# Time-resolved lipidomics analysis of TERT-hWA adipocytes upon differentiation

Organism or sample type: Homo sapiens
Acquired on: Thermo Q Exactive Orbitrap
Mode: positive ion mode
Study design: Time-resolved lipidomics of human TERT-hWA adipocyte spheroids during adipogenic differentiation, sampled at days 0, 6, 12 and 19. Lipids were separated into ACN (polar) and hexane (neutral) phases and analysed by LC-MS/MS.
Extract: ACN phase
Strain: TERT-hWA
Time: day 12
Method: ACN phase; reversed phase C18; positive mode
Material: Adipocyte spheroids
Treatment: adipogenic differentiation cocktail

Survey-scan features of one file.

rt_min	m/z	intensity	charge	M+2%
13.54	538.165	4.3e4	-	-
13.54	311.184	4.2e4	-	-
13.54	277.142	4.0e4	-	-
13.54	626.215	3.8e4	-	-
13.54	278.132	3.5e4	-	-
13.58	635.880	5.2e4	-	-
13.63	612.557	1.3e5	-	-
13.63	624.641	5.5e4	-	-
13.63	320.243	3.9e4	-	-
13.67	283.190	4.1e4	-	-
13.67	402.825	4.0e4	-	-
13.72	591.497	1.1e5	-	-
13.72	322.223	5.0e4	-	-
13.72	582.863	3.8e4	-	-
13.76	383.169	4.2e4	-	-
13.76	561.525	3.8e4	-	-
13.76	502.520	3.4e4	-	-
13.85	765.579	3.4e4	-	-
13.85	279.180	3.4e4	-	-
13.89	326.254	4.7e4	-	-
13.89	954.757	4.1e4	-	-
13.89	296.243	3.9e4	-	-
13.89	293.136	3.7e4	-	-
13.89	252.181	3.6e4	-	-
13.94	1032.774	4.6e4	-	-
13.94	284.186	3.8e4	-	-
13.98	407.281	3.7e4	-	-
13.98	420.969	3.6e4	-	-
14.07	810.683	7.4e4	-	-
14.07	536.879	4.8e4	-	-
14.07	480.158	3.7e4	-	-
14.07	776.806	3.6e4	-	-
14.12	797.627	8.8e4	1	-
14.12	835.667	8.1e4	1	-
14.12	792.672	6.5e4	-	-
14.12	415.186	3.6e4	-	-
14.16	772.622	5.3e4	-	-
14.16	316.175	4.4e4	-	-
14.20	373.140	4.4e4	-	-
14.20	406.244	3.7e4	-	-
